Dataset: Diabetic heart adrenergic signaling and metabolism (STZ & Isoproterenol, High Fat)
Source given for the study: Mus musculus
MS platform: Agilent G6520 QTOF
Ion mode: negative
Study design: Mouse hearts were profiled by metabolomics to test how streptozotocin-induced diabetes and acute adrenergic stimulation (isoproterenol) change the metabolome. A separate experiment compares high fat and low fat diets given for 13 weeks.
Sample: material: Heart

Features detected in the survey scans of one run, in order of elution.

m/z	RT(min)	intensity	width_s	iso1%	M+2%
302.931	27.88	7.6e2	41	-	-
591.338	27.88	7.0e2	28	-	-
635.353	27.89	9.9e2	31	-	-
280.985	27.89	9.8e2	17	-	-
276.933	27.91	7.5e2	16	-	-
351.220	27.93	1.4e3	10	-	-
959.974	27.93	1.4e3	94	-	-
462.284	27.94	8.7e2	7	-	-
261.130	27.94	7.6e2	47	-	-
230.917	27.94	6.9e2	25	-	-
321.210	27.96	1.4e3	17	-	-
233.043	27.96	1.4e3	17	-	-
280.906	27.96	7.5e2	39	-	-
311.911	27.98	1.1e3	72	-	-
501.269	27.98	1.0e3	4	-	-
192.072	27.98	8.5e2	33	-	-
316.883	27.98	8.4e2	51	-	-
275.110	27.99	1.3e3	25	-	-
488.282	27.99	9.2e2	16	-	-
577.138	27.99	8.1e2	33	-	-
395.248	28.01	9.5e2	9	-	-
439.276	28.01	9.1e2	9	-	-
171.139	28.01	8.6e2	17	-	-
209.937	28.01	8.6e2	50	-	-
418.240	28.01	7.7e2	10	-	-
260.923	28.03	1.4e3	66	-	-
330.293	28.03	1.2e3	16	-	-
519.112	28.03	1.0e3	22	-	-
541.163	28.03	7.8e2	9	-	-
287.914	28.04	1.4e3	106	-	-
445.245	28.04	1.0e3	8	-	-
607.376	28.04	8.1e2	21	-	-
539.145	28.04	7.8e2	60	-	-
146.031	28.06	1.4e3	79	-	-
503.276	28.06	9.5e2	5	-	-
195.034	28.06	7.6e2	16	-	-
332.919	28.06	7.3e2	8	-	-
501.276	28.06	7.3e2	7	-	-
475.305	28.08	8.8e2	7	-	-
156.951	28.09	1.0e3	8	-	-
193.058	28.11	8.8e2	56	-	-
577.145	28.11	8.7e2	12	-	-
248.977	28.11	8.4e2	10	-	-
345.091	28.11	7.0e2	12	-	-
293.181	28.13	1.1e3	40	-	-
156.948	28.14	8.7e2	9	-	-
326.035	28.14	7.7e2	10	-	-
209.070	28.14	7.5e2	17	-	-
304.172	28.14	7.2e2	37	-	-
673.357	28.18	7.6e2	7	-	-
209.936	28.21	9.7e2	6	-	-
446.245	28.21	8.2e2	27	-	-
241.215	28.21	8.1e2	6	-	-
404.238	28.21	7.5e2	9	-	-
393.291	28.22	7.2e2	8	-	-
297.826	28.24	7.2e2	36	-	-
230.918	28.26	7.4e2	22	-	-
673.365	28.27	9.4e2	28	-	-
368.249	28.27	8.7e2	16	-	-
332.917	28.27	7.1e2	7	-	-
330.978	28.29	1.1e3	62	-	-
156.950	28.29	1.0e3	38	-	-
177.044	28.31	1.3e3	87	-	-
287.918	28.31	1.1e3	7	-	-
603.962	28.31	9.0e2	131	-	-
503.281	28.31	8.7e2	6	-	-
422.235	28.31	8.3e2	10	-	-
591.169	28.31	8.2e2	18	-	-
602.237	28.32	1.0e3	27	-	-
553.198	28.32	9.3e2	30	-	-
695.172	28.32	8.3e2	15	-	-
318.150	28.34	9.9e2	42	-	-
393.287	28.34	8.1e2	6	-	-
462.274	28.34	6.8e2	17	-	-
233.046	28.36	1.6e3	16	-	-
501.269	28.36	8.9e2	19	-	-
318.884	28.37	7.7e2	21	-	-
396.865	28.39	1.5e3	48	-	-
256.238	28.39	9.5e2	21	-	-
475.301	28.39	6.8e2	23	-	-
345.088	28.41	8.5e2	12	-	-
434.290	28.41	8.3e2	32	-	-
463.148	28.41	7.0e2	16	-	-
311.166	28.42	8.6e2	7	-	-
501.265	28.42	8.3e2	29	-	-
339.201	28.42	6.9e2	41	-	-
691.978	28.44	9.8e2	53	-	-
390.250	28.44	8.5e2	7	-	-
280.986	28.44	8.2e2	86	-	-
602.241	28.46	1.1e3	20	-	-
443.135	28.47	1.4e3	19	-	-
274.883	28.47	1.3e3	81	-	-
445.238	28.47	1.3e3	17	-	-
310.904	28.47	1.2e3	36	-	-
333.270	28.47	1.1e3	37	-	-
443.245	28.47	8.1e2	25	-	-
404.231	28.47	7.3e2	32	-	-
463.282	28.49	8.4e2	25	-	-
313.257	28.49	7.5e2	22	-	-
202.056	28.51	7.0e2	17	-	-
